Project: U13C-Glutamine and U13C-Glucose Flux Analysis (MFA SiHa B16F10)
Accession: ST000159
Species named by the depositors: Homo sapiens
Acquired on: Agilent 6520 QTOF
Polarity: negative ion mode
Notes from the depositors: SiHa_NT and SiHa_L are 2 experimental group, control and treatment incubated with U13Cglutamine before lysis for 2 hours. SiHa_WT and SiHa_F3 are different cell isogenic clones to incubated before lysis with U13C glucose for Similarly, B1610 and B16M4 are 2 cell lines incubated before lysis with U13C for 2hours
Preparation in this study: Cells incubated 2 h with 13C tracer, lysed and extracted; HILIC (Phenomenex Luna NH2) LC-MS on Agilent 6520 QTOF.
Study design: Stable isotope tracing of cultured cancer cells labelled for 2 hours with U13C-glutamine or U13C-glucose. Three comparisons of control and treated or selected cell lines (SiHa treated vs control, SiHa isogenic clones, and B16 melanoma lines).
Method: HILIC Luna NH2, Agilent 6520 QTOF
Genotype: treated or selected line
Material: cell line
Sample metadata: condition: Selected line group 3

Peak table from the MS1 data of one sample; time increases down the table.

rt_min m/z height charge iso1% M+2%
16.82 1041.043 1.4e3 - - -
16.82 146.031 1.2e3 - - -
16.86 293.892 1.5e3 - - -
16.86 285.047 1.3e3 - - -
16.87 286.912 2.8e3 - - -
16.87 650.103 1.8e3 - - -
16.87 412.818 1.8e3 - - -
16.87 687.056 1.4e3 - - -
16.87 236.025 1.2e3 - - -
16.87 452.797 1.2e3 - - -
16.89 334.870 2.4e3 - - -
16.89 208.933 1.8e3 - - -
16.89 195.032 1.6e3 - - -
16.89 709.041 1.2e3 - - -
16.89 193.048 1.2e3 - - -
16.91 338.049 1.9e3 - - -
16.91 177.033 1.7e3 - - -
16.91 304.061 1.3e3 - - -
16.91 310.086 1.3e3 - - -
16.92 310.898 3.3e3 1 24 -
16.92 651.102 2.2e3 - - -
16.92 316.869 1.3e3 - - -
16.94 272.090 3.7e3 - - -
16.94 671.082 2.1e3 1 41 -
16.94 436.969 2.0e3 - - -
16.94 474.823 1.3e3 - - -
16.96 196.926 4.0e3 - - -
16.96 265.037 2.5e3 - - -
16.96 396.857 2.5e3 - - -
16.96 328.048 1.9e3 - - -
16.96 310.092 1.6e3 - - -
16.96 410.817 1.6e3 - - -
16.97 256.895 4.4e3 - - -
16.97 615.154 3.2e3 1 62 -
16.97 334.867 3.1e3 - - -
16.97 255.233 1.5e3 - - -
16.97 635.130 1.5e3 - - -
16.99 296.876 2.9e3 - - -
16.99 178.975 1.7e3 - - -
16.99 470.792 1.2e3 - - -
17.01 394.834 1.9e3 - - -
17.02 175.947 4.3e3 - - -
17.02 398.853 2.0e3 - - -
17.02 474.830 1.3e3 - - -
17.04 332.861 2.8e3 - - -
17.04 466.797 1.4e3 - - -
17.04 414.818 1.4e3 - - -
17.06 235.913 4.5e3 - - -
17.06 374.844 4.0e3 - - -
17.06 450.829 3.8e3 1 19 -
17.06 214.896 3.3e3 - - -
17.06 434.819 2.2e3 - - -
17.06 264.009 2.1e3 - - -
17.06 391.867 1.7e3 - - -
17.06 558.064 1.4e3 - - -
17.07 291.031 4.4e3 1 16 12
17.07 276.885 2.1e3 - - -
17.07 337.894 1.7e3 - - -
17.07 486.852 1.5e3 - - -
17.07 514.772 1.2e3 - - -
17.07 218.912 1.1e3 - - -
17.07 454.815 1.1e3 - - -
17.09 356.857 2.2e3 - - -
17.09 295.881 1.9e3 - - -
17.09 416.853 1.8e3 1 29 34
17.09 486.858 1.6e3 - - -
17.09 316.877 1.5e3 - - -
17.11 176.982 3.6e3 - - -
17.11 332.867 2.8e3 - - -
17.11 476.825 2.0e3 1 50 52
17.11 410.805 1.9e3 - - -
17.11 468.840 1.9e3 - - -
17.11 118.953 1.8e3 - - -
17.11 452.809 1.6e3 - - -
17.11 494.791 1.4e3 - - -
17.11 532.751 1.1e3 - - -
17.12 338.889 4.3e3 - - -
17.12 354.853 3.8e3 - - -
17.12 432.817 3.5e3 - - -
17.12 408.876 3.3e3 - - -
17.12 488.790 2.8e3 - - -
17.12 396.854 2.3e3 1 43 -
17.12 510.773 1.9e3 - - -
17.12 369.009 1.5e3 - - -
17.12 530.748 1.5e3 - - -
17.12 548.719 1.3e3 - - -
17.14 134.927 2.2e3 - - -
17.14 258.917 2.2e3 - - -
17.14 472.814 2.0e3 - - -
17.14 508.757 1.7e3 - - -
17.14 492.772 1.6e3 - - -
17.14 316.867 1.4e3 - - -
17.14 260.909 1.2e3 - - -
17.14 643.122 1.1e3 - - -
17.16 296.872 3.7e3 - - -
17.16 412.825 2.6e3 - - -
17.16 466.794 1.5e3 - - -
17.16 410.868 1.3e3 - - -
17.17 368.834 4.3e3 - - -
17.17 253.924 2.6e3 - - -
